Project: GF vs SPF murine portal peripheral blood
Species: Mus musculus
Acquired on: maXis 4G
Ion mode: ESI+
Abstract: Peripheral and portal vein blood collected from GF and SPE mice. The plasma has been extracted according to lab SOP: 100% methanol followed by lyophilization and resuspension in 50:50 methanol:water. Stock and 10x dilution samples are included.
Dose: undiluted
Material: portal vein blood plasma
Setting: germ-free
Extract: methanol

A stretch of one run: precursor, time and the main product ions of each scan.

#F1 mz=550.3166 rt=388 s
m/e: 104.1078,125.0012,184.0741,185.0761,363.3040,381.3076,399.3225,526.5920,526.9868,550.3124
Int.: 5,18,100,7,3,6,7,3,6,44

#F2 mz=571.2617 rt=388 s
m/e: 184.0783,389.2303,430.9174,490.3947,497.9997,502.9424,504.3133,518.2257,549.5148,571.2615
Int.: 42,23,20,22,17,29,34,17,20,100

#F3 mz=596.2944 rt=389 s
m/e: 124.0845,184.0724,321.7896,451.5412,542.2557,568.2229,593.3026,594.2731,594.3248,596.2952
Int.: 11,15,13,11,14,11,11,22,11,100

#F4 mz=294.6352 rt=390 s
m/e: 86.0989,104.1085,111.0458,184.0745,208.0608,227.0955,234.1498,240.1039,271.1605,274.1035
Int.: 26,100,26,74,24,23,24,40,34,31

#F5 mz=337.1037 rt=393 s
m/e: 84.0790,121.0679,131.0876,135.1203,221.1262,223.1167,250.1568,292.1639,319.2194,337.1026
Int.: 14,18,10,10,12,13,14,11,11,100

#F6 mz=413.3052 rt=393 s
m/e: 133.1030,197.1358,211.1526,221.1522,252.1875,253.1979,271.2006,395.2951,411.2179,413.3044
Int.: 33,25,43,27,30,88,32,65,29,100

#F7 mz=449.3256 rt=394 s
m/e: 145.1005,227.1780,252.1890,253.1962,270.1993,377.2857,395.2975,396.2948,413.3048,414.3102
Int.: 18,16,27,42,32,15,100,41,97,47

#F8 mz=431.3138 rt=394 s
m/e: 95.0865,197.1428,250.1110,254.2081,255.2116,270.1960,395.2873,413.3030,414.3095,423.1765
Int.: 51,26,22,26,45,37,100,69,47,25

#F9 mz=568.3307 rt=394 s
m/e: 101.0621,253.1929,409.3062,434.3401,452.3438,514.2983,515.3072,532.3121,533.3190,534.3234
Int.: 19,32,20,31,19,72,46,100,28,31

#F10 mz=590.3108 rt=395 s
m/e: 86.1017,124.9999,184.0741,194.0020,249.1563,475.6967,492.3445,510.1416,510.3594,590.3087
Int.: 25,24,100,20,18,22,42,21,28,45

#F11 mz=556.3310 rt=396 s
m/e: 159.1223,184.0727,236.0603,246.0825,321.2557,502.2893,503.2996,520.3103,521.3240,554.3347
Int.: 43,100,48,57,43,80,54,88,47,48

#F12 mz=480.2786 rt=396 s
m/e: 105.0709,126.0234,155.0878,231.1782,239.1796,337.2507,462.2667,463.2671,464.2743,480.2797
Int.: 22,45,25,24,23,52,100,24,35,57

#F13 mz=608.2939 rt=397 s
m/e: 207.9554,417.2491,554.2601,555.2693,572.2700,573.2765,590.2845,591.2912,592.2850,608.2905
Int.: 2,3,20,4,5,3,22,7,3,100

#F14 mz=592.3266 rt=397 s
m/e: 104.1080,148.0053,184.0719,518.2997,538.2950,539.2893,556.3003,574.3167,590.3028,592.3250
Int.: 17,59,49,14,54,19,22,34,47,100

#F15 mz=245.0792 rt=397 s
m/e: 93.0714,119.0837,128.9512,150.9717,167.0941,169.0850,218.1166,221.0104,223.1242,245.0781
Int.: 12,11,11,12,16,11,13,46,13,100

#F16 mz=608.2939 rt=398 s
m/e: 104.1097,184.0743,541.1306,554.2596,555.2551,572.2714,573.2865,590.2830,591.2808,608.2953
Int.: 4,7,7,14,4,9,4,25,6,100

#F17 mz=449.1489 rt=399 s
m/e: 135.1210,197.0160,227.0618,331.1341,337.0254,339.0248,393.0862,393.1814,394.0939,449.1485
Int.: 9,9,18,7,51,7,100,8,19,40

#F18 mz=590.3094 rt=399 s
m/e: 104.1107,148.0043,173.9853,184.0727,185.1350,229.9275,251.1842,554.2480,574.3101,590.3075
Int.: 23,10,9,78,15,9,10,12,13,100

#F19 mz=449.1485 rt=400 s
m/e: 109.1040,131.0025,197.0152,255.2094,316.1772,337.0228,393.0866,394.0794,396.2967,431.0945
Int.: 11,13,18,13,13,33,100,11,12,12

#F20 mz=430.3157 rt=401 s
m/e: 85.0283,119.0860,133.0631,169.0421,172.9534,223.2078,247.0819,338.0571,408.9765,430.3174
Int.: 14,15,6,8,12,9,7,7,9,100

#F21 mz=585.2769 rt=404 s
m/e: 431.2595,433.2822,451.2845,469.3045,487.3106,531.2461,549.2601,567.2662,568.2607,585.2777
Int.: 2,5,11,7,5,5,6,18,3,100

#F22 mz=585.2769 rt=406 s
m/e: 197.1270,436.1658,451.2888,451.6789,526.4981,531.2461,549.2505,567.2603,568.2673,585.2759
Int.: 5,5,12,6,5,9,8,19,7,100

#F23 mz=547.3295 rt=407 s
m/e: 159.1170,184.0724,253.1956,377.3217,395.3332,413.3445,414.3425,431.3516,493.2975,511.3116
Int.: 27,82,28,27,87,100,31,42,75,31

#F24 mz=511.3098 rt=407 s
m/e: 104.1074,184.0739,239.1834,281.2242,413.3384,431.3567,462.2596,493.2871,509.2651,509.3060
Int.: 95,100,31,35,75,72,48,40,39,52

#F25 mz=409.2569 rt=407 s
m/e: 104.1091,131.0831,184.0733,197.8777,237.1059,252.0921,322.1187,343.1203,407.2429,409.2567
Int.: 4,4,5,5,5,4,5,6,12,100

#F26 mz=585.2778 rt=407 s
m/e: 104.1093,159.1242,184.0754,332.1042,411.1015,457.1642,566.3231,567.2582,568.2712,585.2732
Int.: 49,22,39,24,22,25,38,31,22,100

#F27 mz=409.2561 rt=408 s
m/e: 123.0121,239.1735,267.0651,291.1644,349.0206,351.2057,365.6784,370.9146,407.2390,409.2586
Int.: 5,7,6,6,6,6,5,5,13,100

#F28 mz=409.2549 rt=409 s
m/e: 180.0902,195.1033,214.9510,225.9266,307.1247,309.1171,339.0653,380.2758,407.2472,409.2533
Int.: 23,16,16,20,21,21,20,27,27,100

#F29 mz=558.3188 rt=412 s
m/e: 104.1061,146.9817,184.0719,373.2359,497.2277,542.3267,543.2662,555.2275,556.2999,558.3219
Int.: 51,16,100,24,33,41,15,14,53,52

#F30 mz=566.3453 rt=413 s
m/e: 104.1075,184.0735,185.0801,191.1775,410.1942,412.2122,453.3451,534.3088,548.3294,566.3524
Int.: 60,100,21,14,18,20,17,14,19,91

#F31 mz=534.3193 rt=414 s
m/e: 86.0988,104.1079,125.0013,150.1343,166.0628,179.1468,184.0740,185.0791,518.3260,534.3179
Int.: 10,21,7,4,4,5,100,8,30,85

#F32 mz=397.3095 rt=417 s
m/e: 95.0855,147.1175,209.1591,226.0803,235.1672,236.1639,254.1987,319.1999,395.2223,397.3082
Int.: 23,15,19,14,21,17,17,16,24,100

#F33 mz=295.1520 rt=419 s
m/e: 133.0982,133.1330,160.9563,161.0978,163.1118,167.0256,203.0892,213.9942,277.2188,295.1507
Int.: 9,10,11,14,9,10,14,12,14,100

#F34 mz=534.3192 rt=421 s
m/e: 86.0982,104.1075,124.9999,184.0742,185.0808,258.1154,516.3126,517.3124,518.3232,534.3180
Int.: 2,30,6,56,2,2,2,2,3,100

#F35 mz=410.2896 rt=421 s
m/e: 85.0282,109.1037,127.0399,133.0547,143.1144,170.0054,358.0761,373.2032,408.1998,410.2856
Int.: 16,16,13,13,16,16,13,20,23,100

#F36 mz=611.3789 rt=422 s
m/e: 184.0766,199.1507,381.3267,383.3291,399.3223,415.3217,571.2390,573.2786,574.2837,589.2450
Int.: 100,30,44,63,32,31,52,78,33,55

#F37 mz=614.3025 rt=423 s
m/e: 184.0706,519.2539,571.2233,572.2441,573.2759,574.2794,589.2506,590.2592,591.2787,595.2568
Int.: 25,22,24,28,100,31,40,23,28,31

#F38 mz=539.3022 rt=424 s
m/e: 104.1085,184.0734,381.3160,441.3331,442.3374,459.3426,506.3300,507.3272,507.4938,520.3391
Int.: 7,20,5,100,18,11,24,5,5,7

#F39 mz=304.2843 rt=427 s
m/e: 86.0577,94.9653,102.0527,119.0921,122.0840,157.0149,192.8692,228.0952,302.2665,304.2832
Int.: 6,7,10,7,15,7,9,6,31,100

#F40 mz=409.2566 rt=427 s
m/e: 85.0641,86.0977,140.0690,207.0137,255.2105,332.1608,357.7236,377.6591,407.1808,409.2582
Int.: 10,8,10,10,11,11,9,8,8,100

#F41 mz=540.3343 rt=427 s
m/e: 184.0745,201.1632,379.2993,498.4892,504.3155,505.3260,506.3238,520.3387,521.3456,538.3535
Int.: 74,27,21,19,100,27,22,57,22,45

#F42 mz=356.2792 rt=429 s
m/e: 81.0688,85.0338,147.0459,198.0162,204.1822,253.1738,269.0440,310.0743,333.9631,356.2798
Int.: 14,19,13,13,14,11,12,19,13,100

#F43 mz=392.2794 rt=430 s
m/e: 85.0288,107.0857,121.0671,147.1211,282.0904,285.0854,331.1935,371.7677,390.2643,392.2780
Int.: 7,12,11,10,7,7,9,11,14,100

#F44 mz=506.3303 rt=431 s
m/e: 104.1082,107.0868,175.1621,184.0731,208.1443,215.1761,293.1736,381.3149,504.3294,506.3334
Int.: 20,17,19,35,17,32,18,18,20,100

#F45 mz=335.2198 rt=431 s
m/e: 83.0853,97.0670,129.0942,179.1446,184.0732,201.1663,211.1158,307.9469,333.1986,335.2207
Int.: 4,3,4,3,4,3,4,4,4,100

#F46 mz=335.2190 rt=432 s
m/e: 180.9688,209.1180,225.0790,227.0550,234.1218,293.1186,317.1174,333.2068,333.2972,335.2215
Int.: 4,4,4,5,5,4,5,5,6,100

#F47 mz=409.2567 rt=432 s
m/e: 99.0447,147.1270,184.0734,229.0868,245.0716,325.0934,327.1654,362.2576,407.6855,409.2603
Int.: 8,6,12,5,6,7,7,7,6,100

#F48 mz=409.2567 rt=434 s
m/e: 170.8769,184.0729,198.9879,229.1447,252.0798,303.8869,325.1595,331.0561,350.0284,409.2557
Int.: 14,18,14,17,12,13,15,13,12,100

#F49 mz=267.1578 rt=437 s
m/e: 81.0711,84.0812,111.0829,131.0039,175.1471,191.0116,192.1777,244.8705,251.1901,267.1569
Int.: 12,14,23,12,13,14,13,27,12,100

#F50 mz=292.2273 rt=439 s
m/e: 99.0804,113.9672,140.9425,151.1504,162.9466,174.0578,210.9712,219.1366,251.0919,279.0919
Int.: 100,47,47,49,46,53,48,78,57,64

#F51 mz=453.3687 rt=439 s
m/e: 198.9154,210.1875,211.1908,226.1857,227.2116,340.8573,418.3224,435.3507,451.7585,453.3689
Int.: 9,100,10,12,34,8,8,15,15,61

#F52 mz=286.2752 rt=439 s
m/e: 100.0776,108.0912,118.0899,177.1623,185.0216,238.8879,253.8189,268.2632,269.2676,286.2754
Int.: 11,2,3,2,2,2,2,100,14,85

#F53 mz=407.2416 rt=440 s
m/e: 123.0159,184.0740,201.0465,343.2075,378.6840,386.7396,393.2538,394.2186,405.2224,407.2427
Int.: 6,11,7,5,5,5,6,6,7,100

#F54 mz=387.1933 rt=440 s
m/e: 161.1343,167.0891,175.0180,201.0561,266.0220,293.2120,331.1339,353.9635,367.2508,387.1981
Int.: 10,10,38,12,11,100,51,11,29,79

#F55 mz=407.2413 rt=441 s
m/e: 85.0272,122.0269,149.0618,184.0764,225.8633,289.0493,295.1760,304.8545,391.2900,407.2387
Int.: 12,13,12,15,12,13,13,14,12,100

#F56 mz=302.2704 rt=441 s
m/e: 84.9655,85.1037,116.0724,123.0815,162.9580,210.9706,235.2116,256.1659,257.0897,302.2722
Int.: 15,10,10,13,14,13,14,13,12,100

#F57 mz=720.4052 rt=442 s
m/e: 86.0984,125.0005,184.0730,185.0756,262.0611,407.2455,527.7814,626.7202,718.4025,720.4081
Int.: 15,10,100,17,7,9,8,9,8,15

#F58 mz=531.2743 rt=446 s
m/e: 111.0454,118.0877,119.0866,120.0897,133.0657,135.0814,263.1295,264.1335,397.2031,531.2742
Int.: 2,3,100,10,14,3,9,2,4,13

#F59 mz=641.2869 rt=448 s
m/e: 119.0856,144.0268,166.0420,184.0753,233.0704,367.1552,434.1910,434.6844,437.1983,438.2042
Int.: 30,38,27,60,33,43,100,98,46,28

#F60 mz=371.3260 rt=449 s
m/e: 85.0302,86.0334,144.1037,147.0637,191.1805,207.1370,207.9550,212.2171,268.2646,269.2654
Int.: 22,3,3,3,3,2,3,2,100,24
